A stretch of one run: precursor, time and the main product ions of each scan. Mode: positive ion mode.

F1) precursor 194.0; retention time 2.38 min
116.9  999
117.0  519
117.0  299
118.7  94
121.0  307
134.0  385
134.9  448
135.0  275
138.1  385
139.0  322
154.0  378
160.0  409
177.0  338
186.9  252
192.0  472

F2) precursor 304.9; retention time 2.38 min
134.9  354
160.0  328
161.0  302
179.4  328
216.9  302
220.9  302
222.9  343
225.9  291
227.9  666
228.9  333
233.4  333
239.9  349
240.9  302
245.9  999
247.8  307
254.9  421
261.9  375
262.9  302
263.9  536
276.9  370
278.4  359
281.9  354

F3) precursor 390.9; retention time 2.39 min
149.0  999
151.0  297
191.9  336
252.4  278
253.1  312
257.9  297
261.9  424
265.9  288
276.9  468
279.9  297
293.9  297
302.9  307
310.4  375
310.9  297
311.4  322
314.9  380
327.9  331
344.9  297
347.4  297
349.9  307
354.9  536
359.3  317

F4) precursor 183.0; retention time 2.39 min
98.0  185
100.9  227
107.0  166
108.0  190
116.0  411
116.9  277
121.0  303
122.0  187
125.0  999
127.9  208
133.0  179
134.0  794
134.5  161
134.9  306
135.0  182
143.0  651
143.5  187
151.0  187
153.0  261
164.4  169
171.0  235
175.0  232

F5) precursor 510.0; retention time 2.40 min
310.9  401
320.9  473
340.4  624
342.2  419
354.8  419
355.9  526
356.4  687
358.4  464
370.9  999
373.9  589
388.9  830
394.9  446
404.9  473
406.9  482
407.3  580
408.4  473
415.6  419
420.9  553
433.8  589
436.9  696
448.8  473
470.6  508

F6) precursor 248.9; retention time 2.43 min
134.9  463
144.0  471
146.0  593
155.9  512
161.0  471
169.9  999
173.0  544
178.9  528
180.9  487
182.9  512
183.4  512
185.9  609
191.9  463
194.9  788
195.9  528
199.9  569
200.9  463
208.0  520
212.9  512
220.9  528
238.9  536
248.9  690

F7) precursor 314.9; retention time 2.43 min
124.0  245
207.4  278
209.9  257
221.9  249
225.9  294
231.9  274
231.9  299
237.9  402
238.4  257
247.4  282
258.9  489
261.9  257
264.9  249
270.4  249
272.9  274
276.9  419
278.9  750
283.9  261
288.9  261
295.9  332
296.9  999
312.9  274

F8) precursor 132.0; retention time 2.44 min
98.0  320
98.0  343
104.9  414
116.0  999
116.9  718
120.9  343
120.9  476

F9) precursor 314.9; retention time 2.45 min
191.9  586
220.9  586
225.9  660
227.9  605
232.4  559
244.9  596
250.4  559
252.4  559
258.9  541
259.4  568
263.9  770
265.4  614
268.9  669
269.9  586
274.9  550
276.9  578
278.9  999
288.4  578
291.9  541
292.9  541
294.9  990
295.9  623

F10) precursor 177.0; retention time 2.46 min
101.0  172
102.0  269
107.0  245
116.9  365
120.9  205
123.0  329
124.9  272
134.9  260
139.0  999
140.0  356
141.0  492
147.0  163
151.0  208
153.9  193
157.0  585
158.0  226
159.0  420
161.0  272
169.0  178
171.0  166
175.0  579
177.0  314

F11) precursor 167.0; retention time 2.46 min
89.0  293
99.5  655
108.0  620
112.0  448
116.9  534
117.0  999
117.3  198
119.0  121
134.9  568
135.0  551
135.5  431
136.9  362
138.9  379
143.0  396
143.0  646
153.0  379
163.7  336
165.0  508

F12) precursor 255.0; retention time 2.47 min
99.0  314
158.9  599
185.9  314
194.9  395
198.9  304
199.9  323
200.9  428
200.9  309
204.4  328
216.9  761
217.9  547
218.9  495
219.9  376
230.9  338
231.9  314
234.9  304
235.9  333
237.0  999
240.9  376
251.9  333
253.0  542
255.0  438

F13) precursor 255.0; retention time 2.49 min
140.9  438
141.0  255
157.0  224
158.9  207
167.9  207
168.4  200
173.9  228
175.0  340
185.9  384
192.4  224
193.9  235
197.9  238
198.9  482
200.9  221
203.9  235
209.4  231
216.9  323
218.9  309
231.4  224
234.9  625
236.9  999
253.0  336

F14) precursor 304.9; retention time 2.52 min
144.9  370
185.0  390
191.0  377
198.9  390
204.4  450
221.9  430
224.9  450
225.9  423
227.9  840
230.9  569
237.9  377
238.9  377
239.9  397
244.9  384
249.9  410
251.9  437
253.4  370
260.9  615
262.9  384
263.9  999
275.4  423
282.9  410

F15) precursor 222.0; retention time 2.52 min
96.9  222
101.9  291
116.9  204
134.9  999
141.9  194
146.5  179
153.0  445
159.9  169
161.0  360
162.0  219
163.9  191
166.5  197
172.6  188
172.9  204
174.5  194
175.0  175
175.5  175
176.6  213
181.0  204
184.4  194
199.0  232
199.9  182

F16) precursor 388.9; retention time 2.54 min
149.0  999
153.0  396
171.0  429
236.9  402
256.9  449
259.9  449
270.9  422
271.5  402
276.4  429
281.9  402
282.9  442
291.9  436
294.9  442
299.9  523
300.4  490
304.1  396
305.8  416
306.9  523
308.9  429
312.9  724
327.4  644
353.9  463

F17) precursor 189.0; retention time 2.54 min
102.0  387
103.0  387
116.9  738
117.9  369
118.0  585
122.9  918
124.9  414
125.1  531
129.0  540
131.0  513
132.9  720
134.1  459
134.9  999
139.0  441
141.0  360
150.9  486
161.0  405
168.5  432
171.0  819
174.5  684
175.0  459
177.0  459

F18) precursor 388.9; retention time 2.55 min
134.9  478
149.0  621
252.9  485
253.9  464
269.9  500
274.9  835
276.9  699
280.2  478
294.9  592
294.9  771
300.4  528
306.9  507
307.4  485
310.0  492
310.9  528
312.9  671
318.6  492
330.4  492
344.4  500
347.2  507
348.4  528
370.9  999

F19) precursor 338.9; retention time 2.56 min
177.1  566
213.9  645
222.9  592
239.0  619
240.9  575
244.9  583
249.0  752
259.9  690
260.9  637
262.4  619
262.9  999
279.9  601
282.9  610
286.2  619
291.0  628
291.4  663
297.9  575
298.9  645
299.9  699
300.9  610
305.4  654
311.2  575

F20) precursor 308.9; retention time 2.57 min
134.9  506
152.9  479
174.9  451
176.9  430
215.9  527
216.4  493
221.9  638
228.9  444
231.4  506
233.9  506
238.9  527
247.4  562
252.0  423
252.9  506
260.9  444
261.0  506
269.9  999
272.5  430
279.4  416
281.6  444
307.0  618
308.9  409

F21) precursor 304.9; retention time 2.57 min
155.9  409
174.9  444
176.9  437
205.0  437
211.4  416
219.9  541
225.9  416
227.9  527
232.9  458
234.9  583
237.9  569
245.9  923
247.8  451
251.4  444
252.9  458
260.9  444
261.1  472
263.9  999
267.9  416
269.9  444
283.0  458
291.9  590

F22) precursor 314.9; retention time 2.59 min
151.9  438
156.4  445
158.9  503
183.0  423
192.9  481
198.0  496
207.9  576
227.9  700
231.9  489
240.4  423
242.9  510
257.9  460
259.9  445
260.9  525
261.9  467
271.0  467
276.9  999
277.9  503
278.9  474
293.4  613
294.9  445
304.1  452

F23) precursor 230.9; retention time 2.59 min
107.0  417
114.0  364
116.0  390
116.9  364
117.9  430
125.0  404
143.0  410
151.9  437
152.9  370
155.9  370
165.9  596
168.9  384
169.9  390
173.9  437
176.9  708
178.9  503
179.9  417
191.0  437
194.9  490
199.4  430
221.9  410
230.9  999

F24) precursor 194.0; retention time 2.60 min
99.0  327
109.0  416
116.9  999
118.9  352
121.0  320
122.9  391
133.1  352
134.0  461
134.9  403
135.9  512
136.9  282
138.9  519
141.0  365
141.0  307
151.0  416
157.0  359
159.0  391
168.9  295
171.0  320
173.0  666
174.9  391
179.0  352

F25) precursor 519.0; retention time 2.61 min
133.1  396
339.5  537
368.9  442
375.9  369
386.5  490
398.6  422
413.2  375
413.8  402
434.3  416
441.3  389
442.5  396
443.0  396
443.9  369
451.5  999
456.8  416
458.2  375
460.5  369
461.8  362
472.8  389
478.8  422
498.5  409
503.8  409

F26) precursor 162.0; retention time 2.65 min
89.0  270
98.0  240
102.0  165
107.0  999
107.1  187
116.0  240
116.5  228
116.9  427
118.9  202
125.0  961
128.4  206
134.0  393
134.5  210
134.9  303
139.0  225
143.0  228
143.0  573
143.5  221
146.0  299
153.0  206
155.0  210
157.0  198

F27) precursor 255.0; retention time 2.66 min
89.0  359
112.5  359
133.9  348
149.9  386
158.9  563
164.9  364
195.5  375
198.9  624
205.9  342
215.0  425
216.9  806
218.9  353
222.9  375
231.4  375
231.4  359
231.9  386
234.9  811
236.9  999
239.9  657
249.0  591
253.0  486
255.0  359

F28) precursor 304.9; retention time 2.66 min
219.9  504
220.9  341
227.9  269
230.9  406
234.4  282
235.0  295
237.9  307
238.4  290
239.9  299
240.9  290
245.9  529
248.0  256
249.0  269
251.9  295
258.9  269
262.1  329
262.9  260
263.9  999
269.9  286
271.4  278
281.9  290
284.9  269

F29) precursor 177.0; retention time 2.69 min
102.0  296
104.9  287
116.0  274
116.9  364
118.0  296
120.9  270
123.0  386
136.9  257
138.9  261
139.0  759
139.5  266
141.0  652
151.0  382
153.0  261
157.0  999
158.0  304
159.0  364
163.0  287
169.0  266
171.0  270
175.0  759
177.0  480

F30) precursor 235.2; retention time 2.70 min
116.9  355
138.9  355
140.1  447
155.9  429
163.0  386
172.9  362
173.9  380
175.0  374
175.4  466
176.9  423
177.0  736
179.9  355
180.0  435
180.9  392
194.9  374
195.9  405
203.0  502
213.9  368
215.0  374
216.9  539
218.9  527
234.9  999

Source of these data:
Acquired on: maXis
Run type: blank
Study: CF sinusitis samples
